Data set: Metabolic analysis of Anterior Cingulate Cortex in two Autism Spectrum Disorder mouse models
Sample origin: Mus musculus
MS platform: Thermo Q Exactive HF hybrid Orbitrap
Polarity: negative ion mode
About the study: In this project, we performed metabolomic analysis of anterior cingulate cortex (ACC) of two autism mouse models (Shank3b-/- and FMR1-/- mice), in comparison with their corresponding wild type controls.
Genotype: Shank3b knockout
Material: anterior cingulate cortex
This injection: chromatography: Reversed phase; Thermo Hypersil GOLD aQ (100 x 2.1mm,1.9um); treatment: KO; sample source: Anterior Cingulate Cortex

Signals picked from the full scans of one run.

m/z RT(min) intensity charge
466.0876 1.33 1.6e6 -
423.9949 1.33 1.5e6 1
463.0955 1.33 1.4e6 -
256.0351 1.33 1.3e6 -
256.0239 1.33 1.3e6 -
114.0565 1.35 1.5e7 1
196.0598 1.35 2.9e6 -
112.0522 1.35 2.5e6 -
226.0132 1.35 2.5e6 -
267.1083 1.35 2.4e6 -
505.9981 1.35 1.7e6 1
239.1158 1.35 1.6e6 1
490.0243 1.35 1.2e6 1
212.0339 1.36 2.2e6 -
167.0217 1.36 1.9e6 -
129.0199 1.38 2.0e6 -
173.0098 1.38 1.7e6 -
222.0992 1.38 1.5e6 -
141.0175 1.39 4.2e7 1
127.0018 1.39 1.8e6 -
130.0516 1.39 1.4e6 -
305.0241 1.39 1.3e6 1
116.0722 1.41 1.1e7 1
336.9721 1.41 4.7e6 1
198.0754 1.41 3.7e6 1
434.9494 1.41 3.6e6 1
320.9980 1.41 3.5e6 1
238.9947 1.41 3.3e6 1
418.9755 1.41 3.2e6 1
214.0494 1.41 3.1e6 1
352.9459 1.41 2.7e6 1
223.0208 1.41 2.5e6 1
403.0013 1.41 1.3e6 1
142.9758 1.41 1.3e6 -
156.9914 1.42 2.9e7 1
516.9526 1.42 1.9e6 1
450.9235 1.42 1.8e6 1
532.9266 1.42 1.7e6 1
254.9686 1.42 1.5e6 1
513.9324 1.46 1.6e6 1
415.9551 1.46 1.4e6 -
145.0988 1.47 2.0e6 1
431.9290 1.47 1.6e6 1
317.9775 1.47 1.6e6 -
332.9539 1.47 1.4e6 -
115.9212 1.52 1.6e6 -
333.9515 1.54 1.6e6 -
111.0204 1.63 1.1e7 1
173.1049 1.67 1.4e6 -
148.0443 1.73 6.1e6 1
160.9361 1.75 3.3e6 -
325.0044 1.75 1.4e6 -
160.9361 1.78 4.0e6 -
117.9291 1.79 1.5e6 -
160.9361 1.83 4.2e6 -
180.0671 1.93 1.5e7 1
136.0350 1.99 3.8e6 -
135.0316 2.00 7.0e7 -
151.0266 2.00 3.5e7 1
251.9705 2.00 5.6e6 -
250.9727 2.00 3.9e6 -
234.9575 2.00 2.7e6 1
250.9521 2.00 2.1e6 1
327.9871 2.00 2.1e6 -
108.0208 2.00 1.6e6 1
252.9679 2.01 1.4e6 -
326.9896 2.02 1.2e6 -
160.9360 2.09 4.1e6 -
160.9361 2.13 4.5e6 -
117.9291 2.13 2.0e6 -
130.9447 2.17 1.2e6 -
243.0628 2.17 1.3e7 -
235.9742 2.23 2.9e7 1
307.0479 2.31 6.3e6 -
306.0502 2.31 2.4e6 -
130.0877 2.32 5.9e7 1
131.0911 2.32 3.9e6 1
378.1214 2.32 2.2e6 1
160.9360 2.34 3.7e6 -
158.9396 2.38 2.8e6 -
160.9361 2.41 4.5e6 -
370.9235 2.52 1.8e6 -
234.9764 2.55 1.8e7 -
236.9716 2.55 6.6e6 -
218.1040 2.55 2.0e6 1
369.9258 2.61 1.9e6 -
117.9291 2.88 1.6e6 -
158.9396 3.12 3.4e6 -
117.9291 3.12 2.1e6 -
116.9291 3.18 1.6e7 -
194.9063 3.19 2.1e6 -
117.9291 3.19 2.1e6 -
444.0346 3.19 1.6e6 -
443.0367 3.22 1.7e6 -
267.0741 3.22 5.3e7 1
116.9291 3.24 1.6e7 -
116.9290 3.28 1.8e7 -
117.9291 3.32 1.9e6 -
282.0851 3.47 3.0e6 -
117.9291 3.61 1.5e6 -
